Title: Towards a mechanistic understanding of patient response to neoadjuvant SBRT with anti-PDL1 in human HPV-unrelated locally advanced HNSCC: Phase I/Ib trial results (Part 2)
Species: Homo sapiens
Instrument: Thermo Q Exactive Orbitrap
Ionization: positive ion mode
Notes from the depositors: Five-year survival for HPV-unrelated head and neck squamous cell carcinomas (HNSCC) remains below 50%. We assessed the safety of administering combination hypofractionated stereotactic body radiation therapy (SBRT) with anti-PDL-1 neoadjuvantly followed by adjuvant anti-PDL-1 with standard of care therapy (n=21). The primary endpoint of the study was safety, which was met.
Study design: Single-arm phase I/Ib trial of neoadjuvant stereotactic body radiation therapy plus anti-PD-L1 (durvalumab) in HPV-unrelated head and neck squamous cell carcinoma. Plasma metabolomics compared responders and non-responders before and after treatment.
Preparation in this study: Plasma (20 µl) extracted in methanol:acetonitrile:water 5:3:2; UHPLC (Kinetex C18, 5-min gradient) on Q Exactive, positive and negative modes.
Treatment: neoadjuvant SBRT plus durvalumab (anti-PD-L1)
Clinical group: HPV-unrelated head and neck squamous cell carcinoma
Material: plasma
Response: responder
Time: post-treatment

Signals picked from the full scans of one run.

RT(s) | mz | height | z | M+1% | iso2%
224 | 262.180 | 1.1e4 | - | - | -
224 | 352.897 | 1.1e4 | - | - | -
224 | 220.865 | 1.0e4 | - | - | -
224 | 165.113 | 9.9e3 | - | - | -
224 | 258.980 | 9.8e3 | - | - | -
224 | 308.816 | 9.6e3 | - | - | -
224 | 176.143 | 9.5e3 | - | - | -
224 | 123.941 | 9.1e3 | - | - | -
224 | 223.884 | 8.4e3 | - | - | -
224 | 243.941 | 8.3e3 | - | - | -
224 | 174.938 | 7.7e3 | - | - | -
224 | 362.926 | 7.6e3 | - | - | -
224 | 242.847 | 7.2e3 | - | - | -
224 | 106.039 | 7.1e3 | - | - | -
224 | 230.894 | 7.0e3 | - | - | -
224 | 171.185 | 6.9e3 | - | - | -
224 | 264.852 | 6.7e3 | - | - | -
224 | 173.078 | 6.6e3 | - | - | -
224 | 276.878 | 6.5e3 | - | - | -
224 | 222.868 | 6.2e3 | - | - | -
224 | 233.912 | 6.0e3 | - | - | -
224 | 342.868 | 5.9e3 | - | - | -
224 | 210.978 | 5.9e3 | - | - | -
224 | 116.107 | 5.8e3 | - | - | -
224 | 127.086 | 5.8e3 | - | - | -
224 | 266.849 | 5.8e3 | - | - | -
224 | 160.996 | 5.8e3 | - | - | -
224 | 248.860 | 5.7e3 | - | - | -
224 | 163.907 | 5.6e3 | - | - | -
224 | 137.096 | 5.6e3 | - | - | -
224 | 171.943 | 5.5e3 | - | - | -
224 | 90.091 | 5.5e3 | - | - | -
224 | 65.019 | 5.4e3 | - | - | -
224 | 182.154 | 5.1e3 | - | - | -
224 | 234.894 | 5.0e3 | - | - | -
224 | 135.003 | 5.0e3 | - | - | -
224 | 778.535 | 4.9e3 | - | - | -
224 | 167.923 | 4.8e3 | - | - | -
224 | 138.103 | 4.6e3 | - | - | -
224 | 178.881 | 4.6e3 | - | - | -
224 | 252.876 | 4.5e3 | - | - | -
224 | 204.934 | 4.4e3 | - | - | -
224 | 332.839 | 4.4e3 | - | - | -
224 | 224.865 | 4.4e3 | - | - | -
224 | 281.842 | 4.3e3 | - | - | -
224 | 280.821 | 4.3e3 | - | - | -
224 | 154.880 | 4.2e3 | - | - | -
224 | 128.107 | 4.2e3 | - | - | -
224 | 222.862 | 4.0e3 | - | - | -
224 | 757.556 | 3.8e3 | - | - | -
224 | 137.948 | 3.6e3 | - | - | -
224 | 132.987 | 3.5e3 | - | - | -
224 | 225.915 | 3.5e3 | - | - | -
224 | 115.087 | 3.4e3 | - | - | -
224 | 225.881 | 3.3e3 | - | - | -
224 | 164.143 | 3.1e3 | - | - | -
224 | 334.837 | 3.0e3 | - | - | -
224 | 130.097 | 2.8e3 | - | - | -
224 | 751.573 | 2.6e3 | - | - | -
224 | 201.939 | 2.0e3 | - | - | -
225 | 780.551 | 1.1e5 | 1 | 48 | -
225 | 304.299 | 9.1e4 | 1 | 23 | -
225 | 230.248 | 9.1e4 | - | - | -
225 | 725.556 | 3.9e4 | 1 | 42 | 10
225 | 832.582 | 3.0e4 | 1 | 66 | -
225 | 804.551 | 2.3e4 | 1 | 42 | -
225 | 258.279 | 2.2e4 | - | - | -
225 | 173.201 | 2.0e4 | - | - | -
225 | 194.154 | 1.8e4 | - | - | -
225 | 830.566 | 1.4e4 | 1 | 44 | -
225 | 838.509 | 1.3e4 | 1 | 40 | -
225 | 184.170 | 1.3e4 | - | - | -
225 | 214.253 | 1.1e4 | - | - | -
225 | 94.065 | 1.0e4 | - | - | -
225 | 796.525 | 9.6e3 | 1 | 44 | -
225 | 848.537 | 8.9e3 | 1 | 63 | -
225 | 108.081 | 8.6e3 | - | - | -
225 | 240.232 | 8.6e3 | - | - | -
225 | 226.216 | 7.9e3 | - | - | -
225 | 128.143 | 7.8e3 | - | - | -
225 | 835.601 | 7.0e3 | - | - | -
225 | 112.896 | 7.0e3 | - | - | -
225 | 542.321 | 7.0e3 | - | - | -
225 | 790.571 | 6.9e3 | - | - | -
225 | 828.551 | 6.4e3 | - | - | -
225 | 864.524 | 6.2e3 | 1 | 66 | -
225 | 876.568 | 6.2e3 | - | - | -
225 | 723.541 | 6.1e3 | - | - | -
225 | 250.177 | 5.4e3 | - | - | -
225 | 766.536 | 4.5e3 | - | - | -
225 | 135.066 | 4.2e3 | - | - | -
225 | 189.962 | 4.0e3 | - | - | -
225 | 822.538 | 4.0e3 | - | - | -
225 | 835.664 | 3.9e3 | - | - | -
225 | 797.587 | 3.7e3 | - | - | -
225 | 856.582 | 3.3e3 | - | - | -
225 | 908.507 | 3.2e3 | - | - | -
225 | 741.528 | 3.2e3 | - | - | -
225 | 261.892 | 2.9e3 | - | - | -
225 | 742.536 | 2.8e3 | - | - | -
225 | 604.311 | 2.4e3 | - | - | -
225 | 772.524 | 2.0e3 | - | - | -
225 | 100.112 | 5.9e4 | - | - | -
225 | 140.068 | 4.1e4 | - | - | -
225 | 332.331 | 3.2e4 | 1 | 19 | -
225 | 284.331 | 1.5e4 | - | - | -
225 | 256.300 | 1.1e4 | - | - | -
225 | 326.378 | 7.6e3 | - | - | -
225 | 767.575 | 3.9e3 | - | - | -
225 | 504.305 | 3.3e3 | - | - | -
227 | 332.916 | 6.3e4 | - | - | -
227 | 169.046 | 3.0e4 | - | - | -
227 | 151.035 | 4.3e5 | - | - | -
227 | 164.067 | 3.7e5 | - | - | -
227 | 204.020 | 3.4e5 | - | - | -
227 | 208.039 | 2.9e5 | - | - | -
227 | 336.909 | 1.7e5 | - | - | -
227 | 192.062 | 1.0e5 | - | - | -
227 | 315.929 | 8.9e4 | - | - | -
227 | 329.918 | 4.7e4 | - | - | -
227 | 810.600 | 3.6e5 | - | - | -
227 | 95.044 | 3.2e5 | - | - | -
227 | 783.572 | 1.8e5 | - | - | -
227 | 343.924 | 1.8e5 | - | - | -
227 | 216.009 | 1.6e5 | - | - | -
227 | 223.014 | 1.5e5 | - | - | -
227 | 701.558 | 1.5e5 | - | - | -
227 | 121.023 | 1.5e5 | - | - | -
227 | 341.923 | 1.4e5 | - | - | -
227 | 162.994 | 1.3e5 | - | - | -
227 | 117.028 | 1.3e5 | - | - | -
227 | 344.921 | 1.2e5 | - | - | -
227 | 705.582 | 1.1e5 | - | - | -
227 | 339.908 | 1.1e5 | - | - | -
227 | 219.033 | 9.6e4 | - | - | -
227 | 142.967 | 9.1e4 | - | - | -
227 | 99.531 | 8.7e4 | - | - | -
227 | 227.970 | 8.6e4 | - | - | -
227 | 331.675 | 8.3e4 | - | - | -
227 | 208.990 | 7.8e4 | - | - | -
227 | 521.342 | 6.9e4 | - | - | -
228 | 68.993 | 2.8e5 | - | - | -
228 | 731.605 | 1.1e5 | - | - | -
228 | 191.014 | 1.0e5 | - | - | -
228 | 102.535 | 4.7e5 | - | - | -
228 | 522.355 | 3.7e5 | - | - | -
228 | 203.022 | 3.1e5 | - | - | -
228 | 167.986 | 2.7e5 | - | - | -
228 | 104.008 | 2.5e5 | - | - | -
228 | 191.983 | 2.2e5 | - | - | -
228 | 297.146 | 2.1e5 | - | - | -
228 | 340.905 | 1.8e5 | - | - | -
228 | 103.011 | 1.8e5 | - | - | -
228 | 104.955 | 1.8e5 | - | - | -
228 | 210.016 | 1.6e5 | - | - | -
228 | 113.518 | 1.5e5 | - | - | -
228 | 403.760 | 1.5e5 | - | - | -
228 | 123.049 | 1.5e5 | - | - | -
228 | 420.763 | 1.5e5 | - | - | -
228 | 150.988 | 1.4e5 | - | - | -
228 | 104.030 | 1.3e5 | - | - | -
228 | 72.990 | 1.2e5 | - | - | -
228 | 73.532 | 1.1e5 | - | - | -
228 | 329.878 | 1.1e5 | - | - | -
228 | 189.996 | 1.0e5 | - | - | -
228 | 125.956 | 9.9e4 | - | - | -
228 | 187.997 | 8.4e4 | - | - | -
229 | 117.028 | 3.8e5 | - | - | -
229 | 118.028 | 3.5e5 | - | - | -
229 | 520.339 | 3.1e5 | - | - | -
229 | 86.559 | 2.7e5 | - | - | -
229 | 288.640 | 1.7e5 | - | - | -
229 | 432.763 | 1.7e5 | - | - | -
229 | 122.964 | 1.5e5 | - | - | -
229 | 808.584 | 1.4e5 | - | - | -
229 | 288.633 | 1.4e5 | - | - | -
229 | 125.963 | 1.3e5 | - | - | -
229 | 114.516 | 1.3e5 | - | - | -
229 | 138.542 | 1.2e5 | - | - | -
229 | 207.501 | 1.2e5 | - | - | -
229 | 108.523 | 1.1e5 | - | - | -
229 | 106.952 | 7.0e4 | - | - | -
229 | 400.764 | 4.6e5 | - | - | -
229 | 134.530 | 4.4e5 | - | - | -
229 | 782.569 | 4.0e5 | - | - | -
229 | 237.020 | 3.9e5 | - | - | -
229 | 704.577 | 3.7e5 | - | - | -
229 | 243.002 | 3.1e5 | - | - | -
229 | 310.161 | 2.8e5 | 1 | 30 | -
229 | 131.035 | 2.8e5 | - | - | -
229 | 152.047 | 2.8e5 | - | - | -
229 | 297.645 | 2.7e5 | - | - | -
229 | 137.037 | 2.2e5 | - | - | -
229 | 204.011 | 2.1e5 | - | - | -
229 | 95.003 | 2.0e5 | - | - | -
229 | 146.989 | 1.9e5 | - | - | -
229 | 176.991 | 1.9e5 | - | - | -
229 | 311.660 | 1.8e5 | - | - | -
229 | 134.032 | 1.7e5 | - | - | -
229 | 70.991 | 1.7e5 | - | - | -
